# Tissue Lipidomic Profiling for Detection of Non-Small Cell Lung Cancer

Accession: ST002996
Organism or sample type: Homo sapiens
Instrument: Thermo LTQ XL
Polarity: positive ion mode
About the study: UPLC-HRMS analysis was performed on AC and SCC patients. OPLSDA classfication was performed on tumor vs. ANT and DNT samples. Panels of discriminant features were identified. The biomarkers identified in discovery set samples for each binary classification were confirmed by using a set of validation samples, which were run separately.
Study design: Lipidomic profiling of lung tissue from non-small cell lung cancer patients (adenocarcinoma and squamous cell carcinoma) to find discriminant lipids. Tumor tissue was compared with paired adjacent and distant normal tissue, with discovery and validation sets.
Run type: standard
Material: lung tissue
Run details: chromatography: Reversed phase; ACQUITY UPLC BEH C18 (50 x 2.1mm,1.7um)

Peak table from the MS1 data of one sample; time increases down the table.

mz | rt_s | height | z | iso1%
251.2004 | 232 | 1.5e5 | - | -
818.6116 | 232 | 1.4e5 | - | -
141.1022 | 232 | 1.1e5 | - | -
144.0655 | 232 | 1.1e5 | - | -
266.1233 | 232 | 1.1e5 | - | -
413.3818 | 232 | 8.0e4 | - | -
223.1693 | 232 | 7.6e4 | - | -
438.5032 | 233 | 1.8e5 | - | -
429.2403 | 233 | 1.5e5 | - | -
116.0709 | 233 | 1.1e5 | - | -
236.1677 | 233 | 1.0e5 | - | -
190.9793 | 233 | 8.7e4 | - | -
627.2169 | 234 | 1.0e5 | - | -
429.3406 | 234 | 9.8e4 | - | -
707.5178 | 236 | 2.3e5 | - | -
685.5353 | 236 | 2.1e5 | - | -
156.1383 | 236 | 1.2e5 | - | -
450.0834 | 236 | 7.4e4 | - | -
493.3493 | 237 | 3.4e5 | - | -
388.3549 | 237 | 3.3e5 | - | -
154.0975 | 237 | 1.1e5 | - | -
155.0702 | 237 | 1.0e5 | - | -
253.0497 | 237 | 9.5e4 | - | -
143.1179 | 237 | 8.7e4 | - | -
152.1070 | 237 | 6.9e4 | - | -
828.6188 | 237 | 6.5e4 | - | -
173.0811 | 238 | 1.2e5 | - | -
332.2197 | 238 | 1.1e5 | - | -
382.4043 | 238 | 9.8e4 | - | -
294.2427 | 238 | 8.6e4 | - | -
185.0921 | 238 | 7.1e4 | - | -
614.8872 | 239 | 1.5e5 | - | -
146.0924 | 239 | 1.3e5 | - | -
327.2015 | 239 | 9.4e4 | - | -
272.2583 | 239 | 9.0e4 | - | -
347.3156 | 239 | 8.2e4 | - | -
426.3216 | 239 | 7.5e4 | - | -
469.3782 | 240 | 1.5e5 | - | -
396.2592 | 240 | 9.9e4 | - | -
252.1887 | 240 | 9.3e4 | - | -
220.1057 | 240 | 8.6e4 | - | -
494.3521 | 241 | 1.1e5 | - | -
146.1176 | 241 | 9.2e4 | - | -
392.3885 | 241 | 9.1e4 | - | -
357.0081 | 241 | 8.5e4 | - | -
154.0050 | 241 | 8.3e4 | - | -
172.0967 | 241 | 8.1e4 | - | -
473.2652 | 243 | 1.2e5 | - | -
304.0244 | 243 | 1.2e5 | - | -
283.2631 | 243 | 1.2e5 | - | -
394.3082 | 243 | 1.0e5 | - | -
137.0962 | 243 | 8.8e4 | - | -
657.6505 | 244 | 1.8e5 | - | -
572.5250 | 244 | 1.5e5 | - | -
429.0891 | 244 | 1.5e5 | - | -
173.0801 | 244 | 9.3e4 | - | -
146.0812 | 244 | 8.9e4 | - | -
137.0249 | 244 | 8.5e4 | - | -
145.1053 | 245 | 1.5e5 | - | -
239.0890 | 245 | 8.1e4 | - | -
602.5141 | 245 | 6.9e4 | - | -
449.1174 | 246 | 1.4e5 | - | -
276.1957 | 246 | 1.3e5 | - | -
186.1852 | 246 | 1.2e5 | - | -
496.4208 | 246 | 7.4e4 | - | -
227.1834 | 247 | 1.3e5 | - | -
266.0133 | 247 | 8.8e4 | - | -
123.0807 | 247 | 8.8e4 | - | -
139.1229 | 247 | 8.6e4 | - | -
751.5652 | 247 | 8.6e4 | - | -
163.1117 | 247 | 8.4e4 | - | -
232.0337 | 247 | 7.2e4 | - | -
149.0822 | 249 | 1.6e5 | - | -
246.2427 | 249 | 1.3e5 | - | -
530.3483 | 249 | 1.0e5 | - | -
600.4680 | 249 | 8.4e4 | - | -
312.1658 | 250 | 1.1e5 | - | -
458.2803 | 250 | 9.6e4 | - | -
486.2931 | 250 | 8.7e4 | - | -
165.1023 | 250 | 8.4e4 | - | -
103.9560 | 250 | 7.8e4 | - | -
593.1249 | 251 | 1.4e5 | - | -
113.0713 | 251 | 1.2e5 | - | -
313.2142 | 251 | 1.2e5 | - | -
173.0801 | 251 | 1.0e5 | - | -
153.1023 | 251 | 9.2e4 | - | -
212.1644 | 251 | 6.7e4 | - | -
142.0499 | 252 | 1.1e5 | - | -
254.2477 | 252 | 9.2e4 | - | -
119.0858 | 252 | 8.1e4 | - | -
613.6241 | 253 | 4.6e5 | 1 | 47
441.2977 | 253 | 1.5e5 | - | -
496.5088 | 253 | 1.3e5 | - | -
365.1295 | 253 | 1.1e5 | - | -
433.0903 | 253 | 1.0e5 | - | -
314.2690 | 253 | 9.3e4 | - | -
155.0815 | 253 | 9.2e4 | - | -
361.3658 | 253 | 8.8e4 | - | -
136.1121 | 253 | 8.1e4 | - | -
338.2666 | 254 | 2.7e5 | - | -
229.2274 | 254 | 1.5e5 | - | -
548.1623 | 254 | 1.3e5 | - | -
745.5649 | 254 | 1.1e5 | - | -
540.5355 | 254 | 1.0e5 | - | -
449.0579 | 254 | 9.7e4 | - | -
184.9856 | 254 | 9.6e4 | - | -
327.2528 | 254 | 8.8e4 | - | -
717.6112 | 256 | 8.8e4 | - | -
357.0081 | 256 | 8.1e4 | - | -
614.4841 | 256 | 7.5e4 | - | -
163.0978 | 257 | 2.5e5 | - | -
658.4115 | 257 | 1.7e5 | - | -
357.2324 | 257 | 1.6e5 | - | -
666.2097 | 257 | 1.5e5 | - | -
116.0821 | 257 | 1.1e5 | - | -
517.3117 | 257 | 8.0e4 | - | -
250.0796 | 257 | 7.8e4 | - | -
360.1328 | 257 | 7.2e4 | - | -
202.1077 | 257 | 7.2e4 | - | -
334.2353 | 258 | 1.7e5 | - | -
399.0714 | 258 | 1.5e5 | - | -
452.3945 | 258 | 1.5e5 | - | -
589.5280 | 258 | 1.5e5 | - | -
570.8610 | 258 | 1.4e5 | - | -
237.1527 | 258 | 1.1e5 | - | -
173.0806 | 258 | 1.1e5 | - | -
294.2427 | 258 | 8.8e4 | - | -
291.2723 | 258 | 8.7e4 | - | -
394.3524 | 258 | 8.0e4 | - | -
495.3315 | 259 | 1.3e5 | - | -
180.1019 | 259 | 1.0e5 | - | -
494.3526 | 259 | 1.0e5 | - | -
162.1026 | 259 | 9.9e4 | - | -
631.3134 | 260 | 1.7e5 | - | -
256.2269 | 260 | 1.0e5 | - | -
447.3961 | 261 | 1.4e5 | - | -
698.1816 | 261 | 1.4e5 | - | -
124.0759 | 263 | 1.4e5 | - | -
570.4577 | 263 | 1.1e5 | - | -
116.0709 | 263 | 1.0e5 | - | -
166.0864 | 263 | 1.0e5 | - | -
175.0978 | 263 | 8.9e4 | - | -
139.1230 | 263 | 8.7e4 | - | -
321.1308 | 263 | 8.1e4 | - | -
153.0910 | 264 | 1.1e5 | - | -
537.1665 | 264 | 1.0e5 | - | -
155.1066 | 264 | 9.9e4 | - | -
684.2031 | 264 | 8.7e4 | - | -
252.1886 | 264 | 8.4e4 | - | -
517.3115 | 265 | 1.1e5 | - | -
217.0467 | 265 | 1.1e5 | - | -
548.8482 | 265 | 8.8e4 | - | -
207.0725 | 265 | 8.2e4 | - | -
396.2591 | 266 | 1.1e5 | - | -
274.1051 | 266 | 1.0e5 | - | -
411.1055 | 267 | 1.1e5 | - | -
761.6118 | 267 | 1.0e5 | - | -
199.1692 | 267 | 8.4e4 | - | -
256.2998 | 267 | 7.7e4 | - | -
312.1659 | 267 | 7.7e4 | - | -
500.4440 | 269 | 1.5e5 | - | -
350.2303 | 269 | 1.1e5 | - | -
230.1750 | 269 | 8.3e4 | - | -
319.2438 | 269 | 7.9e4 | - | -
298.0211 | 269 | 7.4e4 | - | -
115.0869 | 269 | 7.0e4 | - | -
584.5611 | 270 | 4.0e5 | 1 | 43
744.5614 | 270 | 2.3e5 | - | -
306.3002 | 270 | 1.3e5 | - | -
285.3345 | 270 | 1.0e5 | - | -
446.2540 | 270 | 9.6e4 | - | -
394.3083 | 270 | 9.5e4 | - | -
182.9852 | 270 | 9.3e4 | - | -
197.0372 | 270 | 8.2e4 | - | -
109.0764 | 271 | 1.1e5 | - | -
250.0797 | 271 | 8.6e4 | - | -
128.0708 | 272 | 9.2e4 | - | -
313.2139 | 272 | 9.1e4 | - | -
163.1328 | 272 | 8.8e4 | - | -
101.5809 | 272 | 6.7e4 | - | -
433.2417 | 273 | 9.0e4 | - | -
120.0559 | 273 | 8.3e4 | - | -
429.2403 | 273 | 7.7e4 | - | -
146.0812 | 274 | 1.1e5 | - | -
496.4209 | 274 | 1.0e5 | - | -
212.1644 | 274 | 8.5e4 | - | -
137.0249 | 274 | 8.2e4 | - | -
548.8475 | 276 | 1.3e5 | - | -
139.1230 | 276 | 1.1e5 | - | -
236.1676 | 276 | 8.1e4 | - | -
379.3014 | 276 | 7.9e4 | - | -
546.4879 | 277 | 3.2e5 | - | -
183.0917 | 277 | 1.0e5 | - | -
266.0134 | 277 | 1.0e5 | - | -
181.1223 | 277 | 9.0e4 | - | -
267.0951 | 278 | 1.2e5 | - | -
409.3117 | 278 | 1.1e5 | - | -
141.1022 | 278 | 1.1e5 | - | -
266.1516 | 278 | 1.1e5 | - | -
365.2774 | 279 | 1.8e5 | - | -
681.6142 | 279 | 1.1e5 | - | -
150.0914 | 279 | 9.8e4 | - | -
135.0554 | 279 | 8.9e4 | - | -
320.3161 | 279 | 8.5e4 | - | -
652.5710 | 279 | 8.2e4 | - | -
175.1189 | 280 | 1.7e5 | - | -
701.2350 | 280 | 1.2e5 | - | -
213.1597 | 280 | 1.1e5 | - | -
156.1020 | 280 | 8.8e4 | - | -
155.0815 | 280 | 8.7e4 | - | -
133.0972 | 280 | 8.2e4 | - | -
751.5657 | 280 | 8.0e4 | - | -
445.4011 | 280 | 7.3e4 | - | -
526.3333 | 281 | 1.8e5 | - | -
488.9789 | 281 | 1.3e5 | - | -
190.0498 | 281 | 9.9e4 | - | -
163.1117 | 281 | 9.8e4 | - | -
429.3405 | 281 | 9.1e4 | - | -
312.3260 | 281 | 8.5e4 | - | -
173.0806 | 283 | 1.1e5 | - | -
137.0961 | 283 | 9.6e4 | - | -
721.6389 | 283 | 9.2e4 | - | -
387.3569 | 283 | 7.8e4 | - | -
530.3481 | 283 | 7.5e4 | - | -
313.3659 | 284 | 9.5e4 | - | -
155.0702 | 284 | 8.6e4 | - | -
146.0811 | 284 | 7.9e4 | - | -
115.0869 | 284 | 7.6e4 | - | -
142.0863 | 284 | 6.9e4 | - | -
212.1182 | 284 | 6.8e4 | - | -
242.2841 | 285 | 1.0e5 | - | -
202.1076 | 285 | 7.8e4 | - | -
750.5622 | 286 | 1.9e5 | - | -
164.0819 | 286 | 1.4e5 | - | -
548.1623 | 286 | 1.3e5 | - | -
382.3314 | 286 | 1.2e5 | - | -
272.2583 | 286 | 1.1e5 | - | -
363.3297 | 286 | 1.0e5 | - | -
119.0899 | 287 | 1.4e5 | - | -
394.3084 | 287 | 9.0e4 | - | -
658.9130 | 287 | 8.7e4 | - | -
314.2690 | 289 | 8.7e4 | - | -
173.0803 | 290 | 1.2e5 | - | -
236.1677 | 290 | 1.1e5 | - | -
229.1798 | 290 | 9.0e4 | - | -
600.4683 | 290 | 8.8e4 | - | -
429.3406 | 290 | 8.5e4 | - | -
311.3137 | 290 | 7.6e4 | - | -
542.5144 | 291 | 2.4e5 | - | -
758.2215 | 291 | 1.5e5 | - | -
467.1942 | 292 | 1.1e5 | - | -
259.1345 | 292 | 1.1e5 | - | -
183.0917 | 292 | 1.0e5 | - | -
338.3250 | 292 | 9.6e4 | - | -
496.4209 | 292 | 9.1e4 | - | -
274.1051 | 292 | 8.1e4 | - | -
347.3159 | 292 | 7.6e4 | - | -
349.1609 | 292 | 7.1e4 | - | -
433.0906 | 293 | 1.2e5 | - | -
684.2032 | 293 | 1.1e5 | - | -
517.3113 | 293 | 1.0e5 | - | -
193.0972 | 293 | 8.0e4 | - | -
137.0249 | 293 | 7.8e4 | - | -
588.5461 | 294 | 4.7e5 | 1 | 51
154.0050 | 294 | 9.7e4 | - | -
721.6403 | 294 | 9.1e4 | - | -
394.3527 | 294 | 9.0e4 | - | -
153.1023 | 294 | 8.5e4 | - | -
121.1245 | 296 | 2.6e5 | - | -
169.0972 | 296 | 1.0e5 | - | -
396.2593 | 296 | 9.6e4 | - | -
327.2014 | 296 | 9.1e4 | - | -
503.2959 | 296 | 8.2e4 | - | -
250.0798 | 296 | 7.8e4 | - | -
365.0818 | 297 | 1.2e5 | - | -
379.3013 | 297 | 9.1e4 | - | -
449.0579 | 297 | 8.8e4 | - | -
150.0763 | 297 | 8.5e4 | - | -
300.2897 | 297 | 8.1e4 | - | -
425.3047 | 298 | 1.1e5 | - | -
266.0133 | 298 | 1.0e5 | - | -
443.0354 | 298 | 9.2e4 | - | -
291.2723 | 298 | 9.1e4 | - | -
230.1751 | 298 | 8.7e4 | - | -
627.2160 | 298 | 8.7e4 | - | -
296.0240 | 299 | 1.4e5 | - | -
150.0914 | 299 | 9.5e4 | - | -
828.6196 | 299 | 9.2e4 | - | -
382.0827 | 300 | 3.3e5 | - | -
298.2435 | 300 | 2.4e5 | - | -
345.0792 | 300 | 1.4e5 | - | -
357.0081 | 300 | 1.2e5 | - | -
157.1223 | 300 | 1.1e5 | - | -
112.0873 | 300 | 6.9e4 | - | -
140.0682 | 302 | 3.3e5 | - | -
277.0498 | 302 | 1.2e5 | - | -
547.4918 | 303 | 1.4e5 | - | -
506.4245 | 303 | 1.2e5 | - | -
761.6116 | 303 | 1.2e5 | - | -
128.0708 | 303 | 1.0e5 | - | -
313.1987 | 303 | 9.8e4 | - | -
383.0764 | 304 | 2.0e5 | - | -
141.0658 | 304 | 1.0e5 | - | -
195.1380 | 304 | 9.8e4 | - | -
227.2117 | 304 | 9.6e4 | - | -
256.2997 | 304 | 8.4e4 | - | -
745.5649 | 304 | 8.3e4 | - | -
449.1177 | 304 | 7.9e4 | - | -
223.1693 | 304 | 7.6e4 | - | -
266.1234 | 305 | 1.2e5 | - | -
570.4576 | 305 | 9.9e4 | - | -
210.1102 | 305 | 8.3e4 | - | -
268.2272 | 305 | 7.2e4 | - | -
441.2977 | 306 | 1.3e5 | - | -
304.0244 | 306 | 1.2e5 | - | -
116.0709 | 306 | 1.1e5 | - | -
371.3154 | 306 | 1.1e5 | - | -
166.0863 | 306 | 1.0e5 | - | -
246.1013 | 306 | 9.7e4 | - | -
156.1384 | 307 | 9.9e4 | - | -
452.3942 | 307 | 8.4e4 | - | -
173.0921 | 309 | 1.1e5 | - | -
332.2197 | 309 | 1.1e5 | - | -
167.1067 | 309 | 1.0e5 | - | -
361.3658 | 309 | 9.9e4 | - | -
162.1026 | 309 | 9.6e4 | - | -
222.0197 | 310 | 9.6e4 | - | -
123.0919 | 310 | 8.4e4 | - | -
274.1051 | 310 | 8.4e4 | - | -
313.2139 | 311 | 8.5e4 | - | -
350.2303 | 311 | 8.1e4 | - | -
600.5563 | 312 | 1.9e5 | - | -
113.0600 | 312 | 1.3e5 | - | -
734.5925 | 312 | 1.1e5 | - | -
818.6122 | 312 | 9.6e4 | - | -
204.1230 | 313 | 2.1e5 | - | -
520.3330 | 313 | 1.1e5 | - | -
153.0910 | 313 | 1.0e5 | - | -
266.0132 | 313 | 9.0e4 | - | -
394.3080 | 314 | 1.1e5 | - | -
683.6294 | 314 | 8.4e4 | - | -
503.1072 | 316 | 3.8e5 | 1 | 42
500.3922 | 316 | 2.2e5 | - | -
341.1088 | 316 | 2.0e5 | - | -
537.1236 | 316 | 1.8e5 | - | -
231.0839 | 316 | 1.6e5 | - | -
548.8478 | 316 | 1.5e5 | - | -
293.9896 | 316 | 1.4e5 | - | -
527.1587 | 316 | 1.2e5 | - | -
141.1022 | 316 | 1.1e5 | - | -
259.1345 | 316 | 1.1e5 | - | -
357.0079 | 316 | 9.6e4 | - | -
281.0506 | 317 | 2.3e5 | - | -
299.0617 | 317 | 2.2e5 | - | -
134.0393 | 317 | 1.8e5 | - | -
242.2841 | 317 | 1.4e5 | - | -
448.3034 | 317 | 1.4e5 | - | -
286.2376 | 317 | 1.3e5 | - | -
332.3312 | 317 | 1.3e5 | - | -
195.1591 | 317 | 1.3e5 | - | -
797.6330 | 317 | 1.3e5 | - | -
116.0821 | 317 | 1.2e5 | - | -
297.2619 | 317 | 1.2e5 | - | -
564.3596 | 317 | 1.1e5 | - | -
517.3110 | 317 | 1.0e5 | - | -
144.1747 | 317 | 9.9e4 | - | -
489.3133 | 317 | 9.6e4 | - | -
111.0920 | 317 | 9.0e4 | - | -
605.3155 | 318 | 3.5e5 | - | -
758.5905 | 318 | 2.9e5 | - | -
659.5331 | 318 | 2.5e5 | - | -
424.2823 | 318 | 1.2e5 | - | -
184.9855 | 318 | 1.1e5 | - | -
530.3482 | 318 | 1.1e5 | - | -
295.2267 | 318 | 9.8e4 | - | -
127.0867 | 318 | 9.7e4 | - | -
185.0233 | 318 | 9.3e4 | - | -
182.9851 | 319 | 4.8e5 | - | -
720.6325 | 319 | 2.8e5 | - | -
693.6133 | 319 | 1.8e5 | - | -
636.8998 | 319 | 1.5e5 | - | -
117.0661 | 319 | 1.3e5 | - | -
394.3528 | 319 | 1.2e5 | - | -
409.3387 | 319 | 1.0e5 | - | -
828.6192 | 319 | 8.5e4 | - | -
150.1026 | 320 | 1.4e5 | - | -
186.1125 | 320 | 1.3e5 | - | -
710.5928 | 322 | 1.9e5 | - | -
570.8610 | 322 | 1.5e5 | - | -
227.1834 | 322 | 1.2e5 | - | -
322.3187 | 322 | 1.1e5 | - | -
714.2130 | 323 | 3.4e5 | 1 | 62
641.6551 | 323 | 3.0e5 | 1 | 45
173.0808 | 323 | 1.3e5 | - | -
429.3403 | 323 | 1.2e5 | - | -
172.1695 | 324 | 1.1e5 | - | -
146.0811 | 324 | 1.1e5 | - | -
162.1026 | 324 | 1.1e5 | - | -
144.0656 | 324 | 1.0e5 | - | -
495.3316 | 324 | 9.1e4 | - | -
